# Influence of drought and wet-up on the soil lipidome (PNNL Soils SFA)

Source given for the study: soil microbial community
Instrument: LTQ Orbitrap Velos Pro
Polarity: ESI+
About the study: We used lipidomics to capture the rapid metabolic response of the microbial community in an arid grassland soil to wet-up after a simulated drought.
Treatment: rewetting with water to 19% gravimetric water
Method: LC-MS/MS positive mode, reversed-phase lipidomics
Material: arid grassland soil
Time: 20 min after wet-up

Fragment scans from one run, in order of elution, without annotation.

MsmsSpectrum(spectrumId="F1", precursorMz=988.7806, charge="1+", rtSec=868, mzs=np.array([988.776, 698.518, 143.070, 699.523, 111.044]), intensities=np.array([999, 32, 19, 6, 5]))

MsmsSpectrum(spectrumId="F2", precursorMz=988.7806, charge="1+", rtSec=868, mzs=np.array([698.678, 970.916, 699.673, 970.127, 971.791, 952.925]), intensities=np.array([999, 487, 392, 227, 125, 100]))

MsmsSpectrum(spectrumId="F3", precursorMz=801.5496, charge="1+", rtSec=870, mzs=np.array([184.073, 563.434, 185.077, 783.662, 562.430, 475.378, 545.416, 474.381]), intensities=np.array([999, 156, 115, 90, 71, 38, 29, 26]))

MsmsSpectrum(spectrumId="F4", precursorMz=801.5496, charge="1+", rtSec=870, mzs=np.array([783.586, 219.104, 765.600, 784.483, 563.548, 562.483, 183.997, 545.533, 769.658, 743.576, 733.617, 474.365, 203.116, 741.606, 456.421, 544.477, 773.633, 475.489, 457.355, 523.352, 747.597, 725.602, 553.478, 479.430, 755.662, 728.671]), intensities=np.array([999, 413, 168, 164, 137, 130, 86, 52, 49, 49, 48, 45, 39, 38, 31, 28, 27, 25, 25, 24, 23, 23, 22, 21, 21, 20]))

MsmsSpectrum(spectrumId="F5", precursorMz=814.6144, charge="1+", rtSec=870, mzs=np.array([576.386, 463.302, 548.391, 350.218, 110.071, 251.150, 477.318, 237.134, 435.307, 223.155, 364.234, 491.297, 184.073, 531.365, 346.223, 227.175, 378.213, 465.404, 340.259, 588.447, 392.229, 352.320, 209.140, 178.134, 701.533, 473.287, 439.328, 319.213]), intensities=np.array([999, 407, 276, 197, 190, 134, 127, 121, 96, 96, 86, 86, 72, 60, 58, 57, 55, 44, 41, 39, 31, 31, 29, 26, 26, 24, 22, 21]))

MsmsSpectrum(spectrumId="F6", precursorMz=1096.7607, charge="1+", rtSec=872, mzs=np.array([661.495, 1078.865, 643.491, 675.547, 750.765, 1060.959, 592.440, 657.668, 882.880, 1038.974, 1064.936, 1052.884, 625.519, 647.481, 679.601, 1028.877, 913.929, 931.936, 1068.844, 662.240, 1079.763]), intensities=np.array([999, 502, 498, 161, 107, 70, 63, 57, 54, 48, 40, 40, 39, 32, 32, 29, 26, 25, 25, 23, 20]))

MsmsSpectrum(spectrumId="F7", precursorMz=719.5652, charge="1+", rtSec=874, mzs=np.array([606.536, 701.642, 588.545, 245.167, 475.449, 358.324, 700.665, 691.568, 683.672, 227.150, 578.655, 493.446, 702.591]), intensities=np.array([999, 302, 157, 135, 114, 89, 80, 44, 32, 30, 25, 24, 20]))

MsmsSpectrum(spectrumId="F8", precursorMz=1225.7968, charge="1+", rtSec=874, mzs=np.array([1097.799, 1207.935, 950.773, 826.691, 837.494, 536.325, 713.546, 690.534, 1097.109, 1182.015, 1207.227, 1193.922, 1208.764, 1190.136, 950.129, 1189.480, 947.805, 949.365, 1099.313, 921.762, 1157.929, 1167.946, 1156.747, 605.401, 1069.746, 963.960, 1149.977, 787.592]), intensities=np.array([999, 650, 606, 498, 286, 162, 159, 128, 127, 91, 86, 80, 77, 62, 62, 51, 48, 44, 36, 34, 33, 26, 25, 24, 23, 22, 21, 21]))

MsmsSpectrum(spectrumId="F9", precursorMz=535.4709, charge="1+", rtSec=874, mzs=np.array([467.305, 517.379, 299.204, 399.294, 411.315, 343.144, 237.120, 341.189, 285.263, 465.280, 479.343, 219.126, 499.377, 277.146, 331.212, 466.364, 518.505, 449.327, 409.291, 397.300, 461.453, 468.035, 135.062]), intensities=np.array([999, 465, 432, 118, 113, 106, 85, 75, 53, 48, 45, 45, 44, 34, 30, 30, 29, 27, 25, 24, 22, 22, 21]))

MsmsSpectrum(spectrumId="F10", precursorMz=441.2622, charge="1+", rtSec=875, mzs=np.array([423.387, 405.365, 315.151, 291.236, 239.075, 385.300, 409.487, 422.427, 331.386, 357.279, 205.219, 395.382, 424.461, 265.177, 203.188, 399.317, 413.306, 237.213, 398.480, 215.159, 317.125, 345.203, 179.076, 261.078, 367.332, 219.164, 311.327, 277.111]), intensities=np.array([999, 79, 78, 74, 69, 66, 64, 63, 50, 50, 39, 39, 39, 38, 38, 31, 31, 31, 30, 28, 27, 26, 25, 24, 23, 22, 21, 21]))

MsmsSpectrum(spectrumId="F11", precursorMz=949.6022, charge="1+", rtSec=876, mzs=np.array([671.307, 949.601, 670.298, 597.270, 627.317, 639.281, 525.249, 132.102, 598.277, 875.567, 553.279, 905.613, 625.302, 626.310, 611.286, 876.575]), intensities=np.array([999, 394, 333, 136, 117, 114, 85, 81, 59, 49, 33, 30, 28, 27, 27, 23]))

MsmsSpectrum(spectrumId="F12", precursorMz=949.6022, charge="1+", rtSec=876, mzs=np.array([671.375, 875.631, 670.538, 931.730, 672.349, 905.701, 597.327, 889.716]), intensities=np.array([999, 162, 135, 65, 57, 28, 27, 21]))

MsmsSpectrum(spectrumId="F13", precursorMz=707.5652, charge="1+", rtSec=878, mzs=np.array([594.608, 689.684, 576.601, 245.186, 593.989, 463.467, 358.343, 688.684, 679.638, 227.184, 566.578, 481.415, 671.662, 639.459]), intensities=np.array([999, 217, 133, 117, 100, 88, 81, 52, 49, 27, 27, 25, 25, 22]))

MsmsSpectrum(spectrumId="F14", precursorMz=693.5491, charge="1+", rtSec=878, mzs=np.array([580.462, 675.647, 674.826, 594.472, 562.528, 245.194, 358.276, 449.386, 657.618, 581.154, 637.431, 665.634, 647.580, 463.431, 576.447, 231.131, 676.541, 227.122, 635.582, 344.264, 656.672, 467.409, 552.527, 649.609, 421.449, 625.556]), intensities=np.array([999, 580, 306, 250, 171, 144, 123, 112, 52, 44, 44, 44, 42, 39, 38, 36, 35, 34, 34, 28, 27, 26, 25, 25, 25, 24]))

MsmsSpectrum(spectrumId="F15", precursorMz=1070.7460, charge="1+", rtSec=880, mzs=np.array([661.469, 643.464, 1052.809, 625.419, 592.490, 905.921, 895.867, 887.788, 647.412, 1053.788, 1034.969]), intensities=np.array([999, 463, 372, 61, 50, 46, 40, 36, 30, 25, 23]))

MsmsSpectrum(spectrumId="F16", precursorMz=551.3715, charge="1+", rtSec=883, mzs=np.array([483.396, 533.519, 495.342, 425.341, 532.646, 347.232, 482.524, 427.294, 415.329, 291.156, 515.559, 479.333, 465.387, 481.392, 463.383, 359.271, 349.320, 361.297, 411.391, 402.316, 293.071, 357.214, 505.498, 426.321, 493.586, 523.441, 417.268, 491.439]), intensities=np.array([999, 693, 670, 434, 297, 232, 126, 101, 68, 58, 57, 54, 47, 46, 43, 43, 37, 37, 36, 34, 34, 33, 32, 27, 25, 25, 25, 25]))

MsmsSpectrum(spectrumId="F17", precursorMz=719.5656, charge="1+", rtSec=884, mzs=np.array([606.510, 701.677, 588.529, 245.184, 475.427, 358.321, 700.742, 683.715, 227.140, 691.698, 620.565, 493.393, 607.222, 578.588, 702.708, 651.386, 409.376]), intensities=np.array([999, 344, 210, 171, 147, 144, 103, 48, 41, 34, 31, 30, 26, 26, 23, 22, 21]))

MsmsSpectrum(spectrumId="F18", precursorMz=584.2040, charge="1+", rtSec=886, mzs=np.array([535.167, 237.041, 534.150, 239.038, 238.041, 566.572, 373.108, 565.492, 535.840, 313.150, 311.164]), intensities=np.array([999, 197, 173, 120, 75, 49, 45, 41, 25, 23, 21]))

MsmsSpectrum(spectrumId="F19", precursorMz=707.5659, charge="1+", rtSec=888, mzs=np.array([594.518, 245.167, 576.536, 689.680, 358.285, 463.501, 679.675, 227.143, 593.255, 481.428]), intensities=np.array([999, 138, 133, 120, 101, 99, 33, 27, 27, 25]))

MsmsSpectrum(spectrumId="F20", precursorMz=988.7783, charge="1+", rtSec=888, mzs=np.array([988.776, 143.070, 115.075, 111.044]), intensities=np.array([999, 27, 7, 7]))

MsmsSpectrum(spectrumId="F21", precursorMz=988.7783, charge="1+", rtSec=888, mzs=np.array([970.966]), intensities=np.array([999]))

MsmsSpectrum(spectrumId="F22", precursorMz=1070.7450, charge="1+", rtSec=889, mzs=np.array([1070.739, 564.473, 643.379, 479.383, 1011.649, 625.371, 592.470, 201.123, 382.366, 173.129, 410.361, 546.464, 314.204, 215.139, 310.212, 512.286, 597.378, 397.239, 296.197, 496.306, 661.386, 330.182, 526.300, 615.377, 497.399, 331.846, 401.254, 851.617]), intensities=np.array([999, 561, 538, 537, 482, 380, 231, 201, 198, 194, 157, 150, 127, 122, 113, 111, 101, 100, 99, 98, 86, 86, 83, 82, 79, 79, 79, 73]))

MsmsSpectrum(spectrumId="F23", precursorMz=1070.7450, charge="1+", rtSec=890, mzs=np.array([661.453, 643.424, 1052.882, 647.502, 905.784, 592.526, 629.490, 1011.860, 625.412, 1053.755, 1034.854, 679.610, 1038.796]), intensities=np.array([999, 415, 358, 91, 59, 57, 45, 32, 30, 28, 25, 22, 20]))

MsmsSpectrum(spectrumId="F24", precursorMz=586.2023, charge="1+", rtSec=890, mzs=np.array([239.075, 237.079, 238.079, 240.076, 241.072, 313.094, 315.092, 314.095]), intensities=np.array([999, 726, 426, 252, 163, 79, 28, 25]))

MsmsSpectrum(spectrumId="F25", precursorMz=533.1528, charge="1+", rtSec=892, mzs=np.array([237.012, 311.059, 515.479, 514.532, 487.461, 465.333]), intensities=np.array([999, 272, 167, 83, 49, 39]))

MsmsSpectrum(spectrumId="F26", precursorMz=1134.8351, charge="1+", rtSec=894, mzs=np.array([1116.869]), intensities=np.array([999]))

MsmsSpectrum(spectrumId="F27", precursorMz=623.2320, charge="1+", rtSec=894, mzs=np.array([605.550, 604.626, 567.329, 565.368, 345.240, 587.599, 555.493, 606.611, 511.324, 591.711, 581.699, 577.607, 497.497, 614.770, 554.554, 367.295, 563.529, 427.472, 521.387, 339.394, 499.525, 381.297, 429.308, 568.511, 539.510, 578.611, 366.259, 595.538]), intensities=np.array([999, 477, 266, 154, 116, 80, 68, 46, 44, 38, 38, 36, 32, 30, 30, 30, 29, 28, 28, 27, 27, 26, 24, 24, 23, 23, 22, 22]))

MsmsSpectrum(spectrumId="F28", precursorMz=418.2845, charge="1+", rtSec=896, mzs=np.array([418.287, 400.358, 399.336, 152.964, 401.385, 390.339, 402.305, 389.335, 193.046, 154.020, 362.244, 361.375, 375.288, 285.252, 207.138, 305.289, 376.301, 341.402, 151.007, 333.214, 299.255, 193.979, 377.146, 347.145, 205.053, 181.064, 221.074, 382.366]), intensities=np.array([999, 536, 306, 279, 249, 237, 125, 109, 109, 78, 58, 56, 55, 53, 48, 41, 39, 34, 32, 32, 32, 29, 27, 26, 26, 25, 25, 24]))

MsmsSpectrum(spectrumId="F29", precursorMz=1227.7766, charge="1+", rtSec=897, mzs=np.array([1099.907, 952.781, 826.572, 1209.984, 839.715, 713.470, 536.451, 692.693, 951.942, 1099.105, 861.561, 1195.963, 839.063, 698.608, 1209.209, 1071.945, 989.717, 835.448, 837.725, 551.200, 850.922, 1149.221, 863.740, 653.394]), intensities=np.array([999, 818, 553, 221, 165, 147, 118, 106, 90, 79, 59, 53, 46, 45, 40, 36, 35, 34, 30, 28, 24, 23, 23, 20]))

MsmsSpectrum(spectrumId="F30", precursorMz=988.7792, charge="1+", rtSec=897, mzs=np.array([988.777, 143.070]), intensities=np.array([999, 20]))

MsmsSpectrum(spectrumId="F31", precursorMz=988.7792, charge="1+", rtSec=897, mzs=np.array([970.893]), intensities=np.array([999]))

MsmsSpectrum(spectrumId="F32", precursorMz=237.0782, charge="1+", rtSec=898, mzs=np.array([219.176, 195.060, 163.064, 135.064, 201.222, 218.064, 221.125, 145.155, 207.026, 109.129, 177.026, 121.095]), intensities=np.array([999, 385, 180, 165, 139, 78, 58, 57, 39, 30, 28, 27]))

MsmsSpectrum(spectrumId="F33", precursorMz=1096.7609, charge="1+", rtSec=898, mzs=np.array([661.439, 643.503, 1078.813, 647.514, 592.486, 625.421, 931.847, 913.765, 1038.829, 662.177, 629.579]), intensities=np.array([999, 475, 246, 60, 57, 42, 33, 33, 30, 24, 20]))

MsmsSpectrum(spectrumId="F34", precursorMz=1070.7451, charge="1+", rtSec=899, mzs=np.array([647.481, 629.463, 1052.831, 661.384, 578.516, 905.736, 611.446, 643.478, 1034.842, 665.471, 648.403, 1053.952, 887.768]), intensities=np.array([999, 474, 354, 61, 58, 53, 44, 42, 28, 25, 24, 23, 22]))

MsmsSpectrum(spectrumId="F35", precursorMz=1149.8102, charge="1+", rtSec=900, mzs=np.array([1131.864, 627.438, 628.554, 1105.877, 1117.700, 610.475, 1080.706, 1091.746, 894.690, 1000.952, 785.234, 1090.001, 1095.450, 1002.583, 965.898, 1018.833, 1061.833, 872.576, 419.147, 906.099, 793.665, 891.648, 745.475, 1081.943, 1003.737, 925.750, 835.619, 979.656]), intensities=np.array([999, 179, 178, 168, 159, 117, 96, 86, 82, 66, 64, 63, 61, 60, 57, 55, 53, 52, 51, 51, 51, 51, 49, 49, 46, 45, 44, 44]))

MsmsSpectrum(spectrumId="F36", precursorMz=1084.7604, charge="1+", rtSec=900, mzs=np.array([661.471, 1066.844, 675.407, 643.440, 657.486, 689.467, 1048.917, 671.542, 1040.922, 919.892, 625.513, 806.513, 1015.345, 662.402, 676.101, 647.401, 901.675, 788.543, 1052.896, 644.610, 606.554, 592.343, 1016.749, 660.368, 639.430]), intensities=np.array([999, 538, 502, 315, 224, 140, 88, 75, 47, 42, 37, 32, 30, 30, 28, 28, 25, 25, 24, 22, 22, 22, 21, 20, 20]))

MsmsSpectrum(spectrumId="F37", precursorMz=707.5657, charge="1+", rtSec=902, mzs=np.array([594.487, 576.489, 689.589, 245.148, 358.247, 463.386, 227.097, 688.592, 481.405, 679.681, 199.220, 639.286]), intensities=np.array([999, 212, 205, 181, 156, 137, 46, 43, 29, 24, 22, 20]))

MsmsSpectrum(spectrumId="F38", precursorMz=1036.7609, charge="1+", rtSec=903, mzs=np.array([627.438, 609.406, 1018.861, 905.869, 558.417, 591.315, 887.803, 645.512, 1000.983, 923.697]), intensities=np.array([999, 368, 334, 62, 50, 45, 25, 22, 21, 20]))

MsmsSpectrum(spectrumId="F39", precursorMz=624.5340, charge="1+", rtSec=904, mzs=np.array([132.053, 606.613, 568.493, 607.524, 566.457, 605.916, 588.499, 589.560, 365.280, 382.329]), intensities=np.array([999, 517, 99, 81, 60, 49, 47, 27, 23, 22]))

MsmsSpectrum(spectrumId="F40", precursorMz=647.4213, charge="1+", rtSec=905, mzs=np.array([591.359, 647.421, 535.296, 479.234]), intensities=np.array([999, 843, 564, 68]))

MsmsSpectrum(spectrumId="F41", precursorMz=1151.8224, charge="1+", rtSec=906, mzs=np.array([1133.896, 1115.924, 1119.986, 1108.135, 1083.509, 1003.857, 1075.901, 1061.531, 1080.268, 935.391, 1091.864, 548.612, 1123.853, 645.683, 1134.844, 1050.038, 764.680, 423.744, 628.524, 1021.590, 841.702, 1090.063, 861.210, 1071.649, 895.862, 904.640, 1113.629, 815.608]), intensities=np.array([999, 255, 133, 121, 105, 93, 79, 69, 68, 63, 60, 57, 56, 56, 56, 52, 51, 49, 49, 48, 46, 45, 45, 44, 43, 43, 43, 43]))

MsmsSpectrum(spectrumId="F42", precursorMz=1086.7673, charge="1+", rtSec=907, mzs=np.array([662.529, 663.470, 1068.900, 661.550, 645.548, 644.526, 643.597, 1050.819, 921.947, 690.662, 1054.793, 676.607, 808.603, 658.565, 675.731, 939.737, 920.895, 691.618, 626.516, 1040.912, 1058.982, 681.480, 1030.230, 1042.910, 1019.004, 677.472, 650.579, 1051.927]), intensities=np.array([999, 841, 819, 454, 210, 159, 102, 101, 64, 57, 53, 51, 46, 43, 43, 42, 40, 39, 38, 33, 33, 32, 31, 30, 30, 29, 28, 28]))

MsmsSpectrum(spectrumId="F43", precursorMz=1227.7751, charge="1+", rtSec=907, mzs=np.array([1099.873, 952.709, 826.615, 1209.870, 839.634, 713.538, 1099.186, 536.368, 1191.875, 692.511, 861.719, 860.915, 1196.014, 714.535, 1052.995, 850.623, 951.613, 913.840, 1183.944, 785.791, 799.727, 864.793, 619.477, 989.818, 777.834, 953.797]), intensities=np.array([999, 791, 577, 446, 218, 202, 188, 182, 69, 56, 51, 45, 41, 40, 35, 34, 31, 27, 24, 24, 24, 23, 23, 21, 21, 21]))

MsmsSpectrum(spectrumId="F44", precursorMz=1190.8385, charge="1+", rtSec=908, mzs=np.array([1172.987, 680.746, 1155.074, 726.849, 1133.048, 1159.025, 648.798, 822.754, 934.906, 734.561, 662.667, 1101.107, 784.395, 854.848, 962.835, 704.867, 790.780, 1019.053, 584.336, 900.738, 598.760, 722.667, 580.525, 487.055, 877.022, 1073.851, 414.275, 912.774]), intensities=np.array([999, 378, 250, 115, 103, 88, 86, 84, 69, 69, 68, 66, 65, 65, 57, 56, 54, 52, 52, 51, 50, 50, 49, 49, 48, 46, 45, 44]))

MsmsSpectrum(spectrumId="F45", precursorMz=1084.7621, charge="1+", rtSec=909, mzs=np.array([661.465, 643.355, 1066.838, 675.492, 937.665, 1048.849]), intensities=np.array([999, 221, 130, 39, 27, 21]))

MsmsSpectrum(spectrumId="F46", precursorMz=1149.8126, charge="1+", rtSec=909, mzs=np.array([1131.906, 1114.030, 1015.498, 497.275, 761.539, 939.522, 1082.274, 864.937, 1014.075, 1106.067, 908.602, 824.350, 919.979, 890.863, 838.882, 1118.220, 680.527, 650.357, 446.434, 333.098, 1119.511, 872.641, 852.480, 1020.946, 1073.593, 757.689, 739.408, 1058.881]), intensities=np.array([999, 99, 73, 68, 64, 64, 58, 56, 55, 51, 49, 47, 40, 38, 37, 37, 35, 33, 33, 32, 32, 32, 31, 31, 30, 28, 27, 26]))

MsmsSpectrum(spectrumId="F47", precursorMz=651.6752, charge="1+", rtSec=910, mzs=np.array([609.555, 591.545, 436.414, 439.425, 326.341, 376.393, 510.487, 435.429, 481.435, 595.369, 573.534, 95.085]), intensities=np.array([999, 448, 244, 224, 194, 147, 115, 101, 95, 35, 23, 22]))

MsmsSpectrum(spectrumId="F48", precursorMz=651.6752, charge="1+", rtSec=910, mzs=np.array([326.325, 633.558, 609.589, 591.611, 510.577, 615.541, 481.500, 595.443, 583.423, 634.584, 505.415]), intensities=np.array([999, 594, 359, 74, 70, 56, 55, 45, 41, 34, 32]))

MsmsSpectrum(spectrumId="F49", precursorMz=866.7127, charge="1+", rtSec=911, mzs=np.array([848.751, 849.745, 830.860, 493.461, 808.711, 592.574, 810.633, 838.662, 588.360, 831.776, 798.578, 780.634, 594.396, 824.642, 764.656, 834.996, 805.696, 507.589, 606.750, 741.947, 820.442, 654.687, 610.543, 822.839, 706.618, 774.616, 751.720, 611.515]), intensities=np.array([999, 176, 115, 95, 79, 69, 62, 61, 56, 54, 46, 45, 43, 42, 42, 40, 38, 38, 37, 35, 34, 33, 32, 32, 32, 30, 29, 28]))

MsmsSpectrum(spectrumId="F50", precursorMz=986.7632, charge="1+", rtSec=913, mzs=np.array([968.970]), intensities=np.array([999]))

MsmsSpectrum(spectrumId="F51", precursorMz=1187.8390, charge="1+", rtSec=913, mzs=np.array([1169.919, 1151.974, 1155.874, 1144.034, 1119.932, 1117.697, 901.951, 889.865, 1101.579, 1141.937, 1113.728, 682.955, 1157.096, 1111.714, 1125.996, 908.444, 465.347, 1119.026, 970.808, 669.291, 739.795, 909.710, 1143.244, 1129.127, 857.286, 1005.933, 1130.110, 1073.848]), intensities=np.array([999, 287, 83, 83, 68, 66, 60, 60, 59, 58, 58, 49, 45, 45, 43, 43, 43, 42, 40, 39, 38, 37, 37, 37, 36, 36, 35, 35]))
